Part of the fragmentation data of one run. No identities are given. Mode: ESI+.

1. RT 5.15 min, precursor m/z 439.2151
82.0242 <1.9>
95.0386 <3.0>
98.9373 <3.1>
107.0434 <1.6>
112.0461 <1.6>
121.0630 <1.8>
125.0187 <1.9>
133.0686 <1.9>
144.0469 <1.8>
144.0643 <2.5>
149.0927 <1.6>
154.9751 <2.3>
160.0431 <9.7>
172.9890 <3.0>
176.9617 <32.7>
195.0611 <2.9>
209.1397 <2.0>
210.1566 <1.6>
237.0730 <2.0>
304.1080 <1.6>
320.2388 <4.8>
321.2425 <1.8>
330.1319 <1.8>
339.2695 <2.0>
436.2829 <1.6>
437.2035 <6.0>
437.3289 <1.6>
439.2156 <100.0>

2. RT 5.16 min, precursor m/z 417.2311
81.0220 <7.5>
93.0235 <4.7>
95.0396 <20.1>
95.9987 <4.0>
98.9396 <29.4>
105.0262 <5.0>
107.0427 <5.0>
109.0578 <15.4>
119.0458 <4.4>
121.0617 <5.9>
123.0774 <6.0>
124.0354 <3.4>
133.0625 <8.4>
137.0945 <6.4>
147.0823 <6.2>
149.0980 <3.8>
150.1037 <5.0>
151.1113 <3.4>
154.9771 <100.0>
155.9824 <3.3>
161.1001 <7.0>
163.1152 <5.8>
175.1188 <5.9>
189.1319 <5.9>
195.0591 <5.8>
245.2021 <6.8>
263.2177 <31.9>
264.2229 <5.9>

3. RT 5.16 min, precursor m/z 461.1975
80.9823 <0.9>
87.0550 <0.6>
95.0388 <1.6>
117.0192 <0.5>
124.8984 <4.6>
134.9665 <0.6>
135.0442 <0.6>
139.0058 <0.5>
147.0829 <0.6>
160.0433 <10.6>
161.0454 <0.7>
164.0427 <0.6>
176.0750 <0.5>
180.9325 <0.9>
182.0464 <1.4>
195.0608 <2.1>
198.9464 <0.9>
252.9631 <0.6>
318.2205 <0.8>
337.2556 <0.7>
339.2635 <0.5>
442.3220 <0.5>
458.1748 <0.7>
458.3597 <0.9>
459.1581 <0.5>
459.2437 <2.8>
459.3508 <1.9>
461.1976 <100.0>

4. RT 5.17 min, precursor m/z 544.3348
86.0498 <4.6>
95.0392 <3.1>
104.0632 <22.1>
105.0693 <2.3>
111.0750 <2.7>
146.9466 <31.3>
160.0423 <3.5>
184.0459 <2.1>
195.0592 <3.9>
318.2268 <3.9>
320.2421 <2.8>
339.2757 <21.2>
340.2744 <3.9>
441.2286 <2.1>
461.1977 <79.4>
462.2031 <19.3>
463.1987 <2.4>
483.2452 <4.7>
484.2480 <3.0>
485.2586 <100.0>
486.2607 <16.8>
487.2746 <4.6>
541.2471 <2.4>
541.3065 <3.5>
541.3622 <3.3>
542.2391 <2.2>
542.3193 <4.0>
544.3347 <27.3>

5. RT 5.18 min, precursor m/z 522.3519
86.0488 <2.3>
104.0634 <18.1>
124.9610 <5.4>
184.0438 <100.0>
185.0462 <4.2>
195.0603 <1.2>
258.0923 <1.7>
320.2404 <1.7>
339.2767 <3.9>
460.2490 <1.2>
461.1994 <1.2>
504.3423 <4.0>
519.2637 <1.1>
520.3430 <1.1>
522.3531 <13.7>

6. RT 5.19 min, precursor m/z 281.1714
81.0209 <8.7>
91.0082 <18.6>
93.0245 <8.2>
105.0266 <57.2>
106.0312 <5.4>
109.0585 <6.8>
117.0297 <6.3>
119.0447 <26.7>
120.0493 <4.9>
121.0251 <9.7>
131.0119 <9.8>
131.0468 <5.7>
133.0271 <31.1>
143.0494 <5.1>
145.0653 <9.7>
147.0453 <22.9>
147.0815 <100.0>
148.0864 <8.4>
157.0680 <8.5>
159.0474 <8.1>
159.0809 <5.8>
169.0703 <6.2>
171.0855 <7.8>
173.0652 <32.9>
183.0494 <5.6>
193.0715 <5.4>
199.1198 <9.2>
281.1713 <27.7>

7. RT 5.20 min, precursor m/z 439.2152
67.0041 <5.1>
95.9984 <5.1>
98.9360 <5.2>
112.0322 <8.5>
124.8978 <7.4>
129.0731 <5.5>
133.0626 <6.9>
148.0573 <5.1>
149.0758 <6.4>
154.9747 <10.7>
160.0437 <8.0>
176.9625 <45.2>
192.1103 <5.3>
195.0604 <10.1>
209.1421 <6.5>
290.0713 <5.8>
294.0587 <5.4>
305.2144 <6.9>
325.1960 <9.0>
326.2201 <5.5>
339.2766 <27.3>
355.2074 <5.7>
436.1837 <6.7>
436.2551 <7.7>
436.2995 <11.8>
437.2006 <43.4>
437.2719 <13.0>
439.2163 <100.0>

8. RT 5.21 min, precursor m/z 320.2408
95.0418 <2.6>
119.0360 <2.4>
238.0892 <2.5>
257.0496 <2.5>
290.0975 <2.4>
318.2241 <41.3>
320.2411 <100.0>

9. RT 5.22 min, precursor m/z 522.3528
86.0487 <4.6>
104.0633 <21.4>
105.0674 <1.4>
124.9602 <4.0>
184.0440 <100.0>
185.0476 <6.6>
186.0503 <1.4>
195.0605 <2.2>
258.0895 <4.0>
320.2423 <1.2>
339.2767 <4.3>
437.1953 <2.5>
462.2147 <1.1>
504.3404 <3.9>
505.3438 <1.3>
519.2590 <1.0>
520.3400 <1.6>
522.3522 <15.8>

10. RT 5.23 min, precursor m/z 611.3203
138.0292 <1.8>
152.0376 <1.4>
184.0434 <2.1>
195.0593 <100.0>
196.0625 <7.4>
197.0625 <1.7>
318.2256 <22.5>
319.2265 <2.0>
320.2414 <11.7>
321.2453 <1.6>
608.3537 <1.5>
609.3254 <3.8>
609.3852 <2.1>

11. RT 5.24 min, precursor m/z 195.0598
68.9925 <1.4>
83.0120 <5.5>
108.9968 <3.5>
110.0291 <23.3>
111.0323 <1.2>
123.0033 <11.8>
138.0294 <100.0>
139.0316 <6.5>
195.0599 <26.8>

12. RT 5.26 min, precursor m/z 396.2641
81.0228 <6.2>
87.9944 <7.7>
95.0394 <17.5>
96.0000 <100.0>
97.0006 <9.4>
97.0567 <9.6>
98.9367 <9.5>
105.0290 <5.3>
109.0603 <6.7>
115.9952 <7.1>
134.0076 <20.2>
135.0788 <6.0>
149.0957 <7.8>
150.1068 <6.1>
154.9760 <13.1>
195.0601 <12.1>
280.2448 <6.9>
320.2418 <6.8>
322.1349 <5.3>
354.2244 <6.0>
394.1633 <9.6>

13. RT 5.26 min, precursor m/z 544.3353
80.9853 <5.9>
86.0471 <7.3>
104.0621 <23.2>
146.9458 <34.2>
160.0410 <3.8>
184.0435 <10.7>
195.0600 <16.3>
264.1001 <5.7>
266.1158 <23.9>
267.1154 <3.3>
313.2596 <3.9>
320.2412 <11.3>
321.2460 <3.9>
337.2591 <15.4>
339.2731 <19.8>
340.2784 <5.1>
441.2322 <3.6>
461.1965 <51.3>
462.2008 <9.9>
483.2431 <5.7>
485.2583 <100.0>
486.2629 <29.3>
541.2385 <4.9>
541.3087 <7.9>
542.2154 <3.9>
542.3277 <3.2>
542.3705 <4.0>
544.3323 <20.8>

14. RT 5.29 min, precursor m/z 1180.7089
182.0871 <0.9>
183.0912 <0.7>
195.0579 <0.7>
295.1867 <1.5>
296.1922 <0.7>
394.2668 <0.6>
395.2595 <1.4>
477.3027 <3.2>
478.3044 <2.3>
513.3013 <0.5>
527.2359 <0.5>
576.3695 <1.3>
577.3743 <1.2>
578.3801 <0.6>
583.3488 <0.6>
647.4172 <1.0>
648.4052 <1.4>
649.4219 <0.6>
655.4130 <0.7>
669.3998 <0.8>
687.3999 <0.8>
758.4554 <1.3>
760.4995 <1.0>
761.5108 <1.0>
874.5862 <1.2>
1177.6545 <0.9>
1178.7056 <1.6>
1180.7084 <100.0>

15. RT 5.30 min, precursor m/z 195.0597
68.9920 <1.3>
83.0118 <6.5>
108.9972 <4.0>
110.0287 <23.5>
111.0133 <1.3>
123.0032 <12.9>
138.0294 <100.0>
139.0321 <5.9>
195.0597 <29.6>

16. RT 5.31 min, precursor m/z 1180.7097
129.0585 <0.7>
163.0059 <1.0>
182.0881 <1.7>
195.0615 <1.0>
295.1797 <1.2>
394.2556 <1.2>
461.1947 <1.3>
477.3046 <1.8>
478.3044 <3.0>
480.3070 <0.8>
487.2207 <0.7>
512.3043 <0.8>
576.3683 <1.4>
577.3799 <1.8>
583.3378 <0.7>
647.3946 <0.7>
648.4163 <1.6>
669.3881 <0.7>
759.4465 <1.0>
761.5141 <0.8>
792.3340 <0.8>
874.5883 <0.8>
1109.6864 <0.8>
1176.7001 <0.8>
1177.6913 <1.6>
1178.6870 <1.3>
1178.7672 <0.8>
1180.7094 <100.0>

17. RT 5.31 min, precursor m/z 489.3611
195.0592 <7.9>
210.0841 <100.0>
211.0870 <10.6>
212.0920 <1.4>
299.1853 <1.5>
302.2282 <6.3>
303.2314 <1.4>
487.2997 <1.1>
487.3489 <3.1>
489.3614 <12.2>

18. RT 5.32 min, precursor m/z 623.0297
195.0583 <19.3>
228.2085 <7.9>
289.9231 <7.9>
290.9143 <4.2>
320.2435 <7.0>
321.1670 <4.2>
331.9399 <9.8>
351.9469 <8.1>
353.9434 <5.1>
393.9625 <17.7>
413.9664 <7.7>
415.9587 <8.6>
455.9820 <13.6>
457.9790 <4.8>
461.1949 <9.4>
475.9866 <17.3>
477.9845 <31.1>
540.0033 <99.8>
541.0058 <9.9>
558.0117 <34.1>
621.3414 <5.5>
623.0332 <100.0>

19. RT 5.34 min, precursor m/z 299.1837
93.0243 <7.2>
95.0406 <7.2>
105.0273 <30.7>
107.0422 <20.6>
117.0295 <6.2>
119.0451 <26.0>
131.0464 <14.4>
133.0646 <9.4>
143.0488 <12.1>
145.0656 <100.0>
146.0705 <9.1>
147.0817 <5.9>
155.0503 <8.2>
157.0663 <11.5>
159.0836 <6.6>
163.0797 <22.9>
169.0704 <53.8>
183.0874 <13.8>
191.0787 <34.5>
197.1056 <32.5>
198.1072 <6.7>
211.1202 <11.8>
225.1393 <76.8>
226.1447 <10.9>
243.1149 <13.4>
253.1734 <25.5>
255.2107 <8.1>
299.1848 <44.1>

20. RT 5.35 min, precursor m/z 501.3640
146.0261 <2.2>
158.0259 <2.3>
160.0426 <100.0>
161.0475 <10.6>
175.0556 <15.2>
176.0412 <14.2>
177.0742 <2.3>
184.0462 <2.2>
195.0608 <4.4>
210.0844 <3.7>
219.0020 <2.9>
222.0505 <2.7>
222.0856 <3.8>
228.2061 <4.2>
325.1978 <2.7>
341.1907 <2.6>
438.2126 <2.4>
466.3336 <4.2>
483.3517 <14.7>
484.3483 <5.8>
485.3680 <4.6>
498.2764 <4.9>
498.3748 <2.8>
499.2063 <2.6>
499.2517 <7.9>
499.3308 <3.3>
499.3654 <3.5>
501.3607 <4.3>

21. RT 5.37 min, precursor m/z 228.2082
69.0192 <1.9>
70.9999 <1.8>
74.0075 <1.9>
83.0375 <3.1>
85.0537 <1.9>
88.0285 <12.3>
93.0239 <1.5>
97.0199 <3.3>
97.0562 <2.9>
100.0302 <1.7>
100.0699 <1.3>
102.0470 <18.8>
116.0667 <7.9>
117.0695 <1.4>
123.0317 <1.3>
130.0831 <3.7>
135.0800 <1.7>
142.0869 <1.6>
144.1035 <2.3>
146.0466 <1.4>
156.1021 <1.7>
172.1385 <2.6>
187.0634 <1.4>
200.0430 <2.1>
212.0435 <1.5>
215.0687 <2.9>
226.1518 <1.4>
228.2079 <100.0>

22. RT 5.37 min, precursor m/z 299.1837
105.0257 <40.6>
107.0426 <29.5>
119.0455 <45.8>
121.0602 <8.6>
125.0559 <9.7>
131.0463 <14.4>
133.0631 <11.6>
143.0495 <12.5>
145.0652 <100.0>
146.0691 <11.4>
147.0829 <8.4>
155.0515 <13.7>
157.0663 <12.7>
159.0840 <11.8>
163.0790 <18.4>
169.0694 <66.6>
170.0733 <11.0>
171.0852 <9.7>
183.0873 <17.7>
191.0784 <35.0>
195.0901 <8.6>
197.1044 <33.3>
225.1391 <70.8>
226.1436 <20.1>
243.1154 <14.8>
253.1738 <24.8>
271.1492 <8.5>
299.1848 <35.7>

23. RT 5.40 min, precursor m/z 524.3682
86.0486 <4.0>
104.0636 <20.1>
124.9604 <3.6>
184.0436 <100.0>
185.0479 <5.9>
186.0488 <1.1>
258.0889 <2.3>
341.2899 <3.6>
506.3576 <3.6>
521.2663 <1.1>
524.3684 <17.8>

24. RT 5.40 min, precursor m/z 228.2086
64.9212 <3.5>
88.0277 <13.7>
102.0438 <3.8>
116.0658 <3.6>
130.0839 <3.3>
145.0437 <4.9>
154.0378 <3.8>
156.0549 <5.1>
185.0508 <3.3>
210.0627 <4.7>
212.0445 <4.3>
215.0341 <3.7>
215.0671 <8.6>
228.2076 <100.0>

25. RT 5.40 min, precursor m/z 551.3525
86.0496 <0.9>
95.0416 <0.7>
138.0237 <0.8>
155.0415 <0.7>
160.9856 <1.3>
163.0086 <1.7>
184.0441 <12.5>
195.0585 <4.3>
196.0645 <1.4>
215.0631 <1.1>
218.0536 <0.9>
269.0976 <1.4>
314.2630 <0.9>
323.1877 <0.7>
343.2978 <0.8>
393.2873 <0.8>
425.4740 <0.8>
437.1969 <3.1>
438.2043 <0.7>
463.2117 <0.9>
465.2332 <1.0>
488.2762 <2.2>
489.2780 <3.7>
533.2493 <0.8>
548.3831 <0.9>
549.2563 <0.8>
549.3218 <2.4>
551.3539 <100.0>

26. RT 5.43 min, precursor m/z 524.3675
86.0488 <4.5>
104.0631 <26.8>
105.0667 <1.8>
124.9603 <5.6>
184.0438 <100.0>
185.0469 <6.2>
186.0481 <1.1>
195.0613 <2.1>
258.0864 <2.2>
341.2929 <3.8>
506.3578 <4.5>
507.3599 <1.4>
524.3668 <16.8>

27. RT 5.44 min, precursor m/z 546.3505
86.0493 <5.4>
104.0635 <27.6>
134.9662 <2.6>
146.9467 <19.0>
147.9507 <2.7>
162.0221 <3.7>
164.9632 <2.6>
174.0234 <8.2>
184.0434 <4.7>
191.0505 <4.7>
195.0594 <14.0>
196.0621 <2.7>
264.1044 <2.8>
266.1117 <3.2>
337.0902 <3.8>
341.2945 <15.4>
342.2944 <3.0>
437.1945 <2.8>
461.1995 <3.1>
463.2126 <18.0>
464.2127 <3.3>
485.2624 <4.2>
487.2747 <100.0>
488.2771 <24.6>
489.2772 <4.6>
543.3583 <3.2>
544.3307 <3.3>
546.3497 <14.6>

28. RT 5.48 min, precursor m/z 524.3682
86.0498 <4.0>
95.0400 <1.6>
104.0639 <17.8>
105.0680 <2.1>
109.0601 <1.3>
110.0221 <1.2>
124.9607 <5.8>
160.0404 <3.4>
160.9853 <1.8>
161.9901 <1.4>
184.0435 <100.0>
185.0476 <4.4>
186.0510 <2.8>
195.0586 <7.7>
258.0832 <1.5>
259.0951 <1.1>
273.0555 <1.3>
276.2104 <4.6>
341.2897 <3.4>
437.1974 <3.7>
464.2317 <1.5>
504.3613 <1.2>
506.3540 <3.7>
521.2657 <3.8>
521.3491 <2.4>
522.2166 <1.2>
522.3455 <2.5>
524.3685 <21.1>

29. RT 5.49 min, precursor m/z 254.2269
69.0188 <45.8>
71.0340 <13.2>
79.0039 <37.6>
81.0199 <35.6>
83.0362 <100.0>
86.0123 <54.9>
86.0479 <21.4>
91.0085 <16.8>
93.0245 <72.7>
95.0393 <30.3>
97.0190 <46.7>
97.0558 <68.0>
100.0303 <56.7>
100.0676 <13.5>
107.0418 <36.1>
109.0605 <23.1>
111.0388 <41.5>
114.0496 <47.3>
121.0611 <27.1>
125.0559 <13.5>
128.0688 <13.5>
135.0801 <73.6>
139.0739 <22.0>
149.0972 <28.5>
163.1160 <17.5>
212.2122 <47.5>
219.1857 <38.0>
254.2275 <24.9>

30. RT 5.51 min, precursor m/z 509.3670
97.0559 <1.6>
104.9501 <1.8>
126.9974 <1.9>
138.0310 <1.8>
142.0907 <1.9>
195.0580 <20.8>
196.0644 <1.6>
213.0821 <1.8>
219.1865 <3.6>
237.2010 <1.8>
254.2254 <6.0>
284.2544 <1.8>
320.2433 <1.6>
506.3329 <1.6>
506.3594 <1.9>
507.2033 <2.1>
507.3254 <41.3>
509.3677 <100.0>

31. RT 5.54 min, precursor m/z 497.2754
93.9784 <1.6>
104.9478 <2.4>
123.0740 <2.1>
130.0177 <1.7>
151.1111 <1.5>
160.9846 <1.5>
184.0440 <8.5>
196.0528 <1.5>
222.0881 <2.0>
241.0704 <1.7>
242.2244 <4.2>
309.0990 <2.0>
355.2052 <1.4>
365.1513 <2.0>
385.1516 <4.0>
437.1986 <2.4>
441.2107 <33.7>
442.2133 <8.6>
494.3224 <2.6>
494.3737 <2.2>
495.2142 <1.7>
495.3136 <4.0>
497.2752 <100.0>

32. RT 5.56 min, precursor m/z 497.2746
104.9474 <1.5>
107.0401 <1.3>
160.0440 <1.9>
162.9660 <1.3>
163.1169 <1.5>
184.0462 <9.2>
185.0447 <1.5>
191.0583 <1.7>
193.0683 <1.6>
195.0591 <7.3>
218.9960 <1.2>
235.0245 <1.2>
241.0966 <1.2>
242.2223 <3.2>
309.1014 <1.2>
364.1603 <2.0>
365.1572 <1.3>
385.1465 <2.5>
437.2018 <1.8>
441.2093 <27.1>
442.2125 <10.5>
443.2227 <1.6>
494.2086 <1.5>
494.2478 <1.6>
494.3128 <4.3>
495.3114 <4.8>
495.3482 <3.5>
497.2746 <100.0>

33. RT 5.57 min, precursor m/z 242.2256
88.0280 <10.6>
98.9298 <22.7>
116.9468 <15.6>
120.0415 <4.8>
134.9605 <8.8>
144.1027 <5.1>
160.9816 <9.0>
197.0545 <5.6>
242.2255 <100.0>

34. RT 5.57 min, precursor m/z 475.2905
104.9485 <5.7>
109.0628 <2.7>
147.0795 <4.4>
152.0371 <2.1>
160.9791 <2.0>
161.0973 <2.8>
163.0073 <3.2>
164.0766 <3.0>
174.9865 <2.4>
177.0731 <2.4>
195.0586 <7.9>
197.0589 <2.5>
205.0955 <2.1>
218.9998 <3.6>
229.1270 <2.4>
251.0247 <94.6>
252.0285 <18.6>
307.0933 <100.0>
308.0975 <21.0>
309.1878 <2.7>
315.2103 <2.7>
358.1693 <2.7>
363.1602 <88.4>
364.1643 <23.0>
365.1786 <3.3>
419.2279 <8.2>
437.1944 <2.3>
473.3383 <33.3>

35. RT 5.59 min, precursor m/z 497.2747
104.0638 <3.7>
109.0594 <3.4>
176.0431 <3.7>
184.0424 <15.6>
191.0534 <3.8>
195.0553 <15.4>
198.1198 <5.5>
199.1484 <4.3>
242.2252 <4.2>
306.7651 <3.4>
385.1461 <3.8>
437.1911 <6.1>
441.2109 <30.5>
442.2131 <5.8>
459.2404 <4.8>
494.3258 <5.9>
495.2061 <4.0>
495.2510 <4.6>
495.3072 <9.7>
495.3444 <10.1>
497.2732 <100.0>

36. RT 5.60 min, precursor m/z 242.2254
88.0261 <4.6>
98.9320 <13.3>
102.0474 <18.2>
109.0331 <4.7>
116.9459 <7.8>
148.0511 <4.0>
160.9863 <12.6>
242.2259 <100.0>

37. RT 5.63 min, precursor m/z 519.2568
80.9869 <1.3>
86.0488 <1.9>
104.0655 <1.2>
104.9477 <2.4>
109.0565 <1.2>
134.9647 <1.2>
184.0433 <14.4>
195.0614 <5.8>
210.0835 <2.3>
219.0418 <1.7>
237.0114 <1.5>
237.0515 <1.3>
237.0860 <1.2>
238.0330 <1.3>
238.1186 <49.2>
239.1212 <6.0>
242.2260 <2.1>
243.1216 <1.3>
302.2299 <2.1>
318.2192 <1.3>
337.0840 <1.2>
363.1639 <1.4>
437.1931 <6.1>
516.3843 <1.5>
517.2182 <1.3>
517.2915 <1.4>
517.3843 <4.3>
519.2570 <100.0>

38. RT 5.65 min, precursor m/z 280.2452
67.0023 <21.4>
69.0180 <25.1>
79.0039 <26.1>
81.0210 <88.7>
83.0372 <28.9>
84.0330 <13.5>
86.0122 <20.6>
91.0077 <26.3>
93.0245 <28.9>
95.0401 <100.0>
97.0194 <28.1>
97.0544 <17.6>
105.0274 <20.8>
107.0423 <20.3>
109.0581 <79.1>
119.0442 <16.7>
121.0607 <15.8>
123.0773 <16.0>
133.0622 <29.2>
135.0802 <14.6>
137.0962 <13.7>
147.0822 <23.2>
149.0974 <18.4>
161.1016 <16.1>
163.1155 <12.1>
175.1191 <13.6>
245.2054 <12.8>
263.2142 <18.2>

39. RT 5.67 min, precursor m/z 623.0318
123.0761 <4.3>
171.1172 <4.0>
186.9638 <3.6>
195.0594 <27.2>
196.0635 <4.3>
220.1061 <6.4>
268.9730 <5.2>
292.2103 <4.8>
331.9385 <5.2>
351.9483 <6.4>
352.9331 <3.6>
353.9426 <4.5>
393.9588 <14.5>
413.9658 <6.8>
415.9657 <9.1>
455.9803 <12.0>
475.9883 <12.5>
477.9810 <27.2>
478.9801 <4.0>
540.0029 <75.1>
541.0009 <7.7>
558.0128 <27.0>
619.4397 <40.2>
620.4442 <73.2>
621.4478 <19.4>
623.0322 <100.0>

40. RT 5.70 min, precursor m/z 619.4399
104.9513 <8.9>
150.0529 <6.0>
154.0898 <13.4>
171.1169 <23.3>
186.9636 <5.8>
194.0882 <8.2>
195.0592 <42.6>
196.0636 <6.8>
220.1057 <31.3>
223.0955 <11.0>
252.0998 <5.7>
268.2452 <6.3>
311.9298 <5.3>
341.2262 <6.0>
351.9478 <7.7>
393.9590 <18.4>
413.9692 <10.0>
415.9652 <14.1>
435.3960 <5.1>
455.9819 <11.0>
475.9852 <20.2>
477.9812 <34.6>
540.0031 <86.1>
541.0076 <8.3>
558.0128 <28.5>
616.5115 <11.3>
617.4460 <7.5>
619.4398 <100.0>

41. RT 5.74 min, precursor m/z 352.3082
67.0018 <3.8>
69.0175 <3.2>
70.0120 <5.1>
72.0294 <47.6>
79.0063 <3.6>
81.0202 <18.8>
83.0354 <2.3>
90.0448 <36.6>
93.0248 <2.8>
95.0398 <22.5>
96.0437 <2.3>
104.9487 <16.2>
107.0414 <5.6>
109.0588 <16.2>
119.0424 <3.8>
121.0604 <5.4>
123.0771 <6.5>
133.0665 <3.7>
135.0801 <4.9>
147.0811 <4.1>
151.1154 <3.0>
186.9679 <4.8>
195.0591 <1.9>
307.2469 <100.0>
308.2507 <25.3>
309.2522 <2.8>
350.2719 <8.3>
352.3082 <48.0>

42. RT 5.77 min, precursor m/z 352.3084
67.0016 <4.4>
69.0164 <2.7>
70.0140 <2.1>
72.0295 <48.2>
79.0063 <4.8>
81.0209 <16.9>
83.0384 <2.5>
90.0449 <38.0>
93.0248 <4.4>
95.0401 <19.8>
104.9478 <16.3>
105.0268 <5.3>
107.0422 <3.9>
109.0591 <8.7>
111.0362 <2.2>
121.0594 <3.6>
123.0767 <4.6>
133.0634 <4.2>
135.0772 <2.0>
139.0768 <1.9>
151.1156 <2.1>
163.0060 <3.8>
186.9679 <3.5>
307.2473 <100.0>
308.2510 <18.3>
309.2549 <2.6>
350.2683 <5.0>
352.3091 <40.3>

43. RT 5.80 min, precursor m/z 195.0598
68.9923 <1.2>
83.0119 <5.9>
108.9967 <3.7>
110.0288 <23.6>
111.0139 <1.1>
111.0322 <1.1>
123.0030 <13.8>
138.0292 <100.0>
139.0318 <6.0>
195.0596 <26.5>

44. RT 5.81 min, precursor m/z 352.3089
67.0007 <4.8>
72.0294 <40.0>
81.0213 <12.8>
83.0352 <5.0>
88.0273 <3.7>
90.0447 <31.6>
93.0258 <4.4>
95.0409 <11.6>
96.0432 <5.5>
104.9493 <33.0>
105.0275 <3.7>
107.0432 <5.7>
109.0585 <17.7>
121.0627 <4.8>
123.0787 <4.4>
133.0627 <4.3>
135.0806 <3.9>
137.0969 <4.5>
147.0798 <3.2>
151.1147 <3.2>
186.9683 <9.9>
195.0578 <3.8>
223.0720 <3.2>
307.2470 <100.0>
308.2525 <24.2>
309.2498 <3.6>
350.2741 <10.2>
352.3092 <42.6>

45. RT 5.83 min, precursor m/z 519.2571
104.0623 <3.3>
104.9472 <2.7>
109.0575 <1.5>
124.9601 <2.5>
131.0351 <1.5>
160.0432 <18.8>
161.0467 <8.2>
162.9648 <2.1>
163.0058 <4.7>
164.0368 <1.6>
178.0705 <2.2>
184.0446 <5.2>
186.9674 <1.8>
194.0507 <1.5>
195.0588 <6.7>
210.0888 <2.7>
256.2423 <1.7>
268.9796 <1.9>
313.2661 <1.6>
377.2534 <9.2>
378.2573 <3.6>
437.1946 <1.7>
441.2487 <1.7>
461.2450 <1.6>
517.3185 <2.4>
517.3727 <2.3>
517.4065 <2.1>
519.2582 <100.0>

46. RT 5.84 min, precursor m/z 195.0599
68.9931 <1.2>
83.0117 <6.1>
108.9975 <4.0>
110.0290 <21.9>
111.0138 <1.3>
123.0029 <12.8>
124.0063 <1.2>
138.0295 <100.0>
139.0320 <5.7>
195.0597 <30.3>

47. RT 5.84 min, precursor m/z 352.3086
67.0002 <3.6>
69.0173 <4.1>
70.0133 <3.7>
72.0289 <27.6>
81.0214 <10.3>
90.0444 <35.5>
91.0486 <5.5>
95.0402 <11.0>
95.9995 <11.3>
104.9484 <81.4>
109.0596 <6.2>
121.0598 <5.6>
123.0781 <7.0>
134.9666 <4.3>
135.0797 <3.5>
138.0963 <3.5>
145.0652 <4.7>
186.9702 <14.0>
195.0584 <5.8>
263.2207 <4.0>
268.9760 <5.1>
307.2469 <100.0>
308.2506 <28.4>
309.2551 <4.0>
350.1539 <5.0>
350.2352 <5.0>
350.2711 <15.8>
352.3097 <38.5>

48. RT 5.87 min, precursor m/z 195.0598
68.9922 <1.3>
83.0115 <6.6>
108.9971 <3.9>
110.0290 <24.4>
123.0030 <14.0>
138.0293 <100.0>
139.0321 <6.1>
195.0595 <28.4>

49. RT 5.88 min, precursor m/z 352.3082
67.0017 <6.4>
70.0133 <5.0>
72.0305 <26.1>
81.0210 <19.8>
90.0452 <43.2>
95.0405 <15.8>
98.9992 <5.2>
104.9496 <99.5>
107.0420 <6.0>
109.0591 <12.3>
121.0606 <5.2>
123.0413 <4.3>
133.0616 <8.2>
135.0086 <6.1>
147.0809 <5.6>
163.0055 <10.0>
186.9667 <27.2>
196.0641 <5.3>
268.0728 <4.8>
307.2474 <100.0>
308.2513 <17.2>
350.1403 <4.7>
350.2693 <13.6>
352.3067 <38.3>

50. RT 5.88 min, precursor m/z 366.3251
67.0016 <1.9>
81.0214 <6.6>
83.0364 <1.0>
93.0249 <1.9>
95.0403 <8.2>
97.0199 <1.0>
97.0559 <2.3>
107.0425 <2.1>
109.0230 <1.2>
109.0579 <5.7>
120.9480 <1.9>
121.0629 <1.9>
123.0407 <1.4>
123.0771 <1.3>
135.0803 <2.0>
137.0944 <1.9>
149.0952 <1.3>
151.0743 <1.2>
151.1161 <1.2>
307.2477 <100.0>
308.2519 <18.8>
309.2527 <2.9>
366.3265 <13.6>

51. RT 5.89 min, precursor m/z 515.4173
104.9489 <17.2>
128.9139 <3.8>
134.9632 <3.1>
160.0429 <100.0>
161.0450 <15.1>
163.0063 <5.6>
175.0041 <5.6>
177.0697 <7.5>
184.0461 <3.8>
186.9673 <17.3>
187.0307 <4.1>
195.0603 <6.8>
256.2465 <2.8>
318.2233 <3.4>
321.1670 <2.6>
353.2530 <3.8>
497.3984 <4.2>
498.3886 <7.0>
512.2955 <4.1>
513.2045 <3.9>
513.3878 <3.1>
515.4233 <2.7>

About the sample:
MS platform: impact HD
Extract: 50% methanol in water
Time: day 7
Material: ground coffee culture extract
Run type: medium control
Study: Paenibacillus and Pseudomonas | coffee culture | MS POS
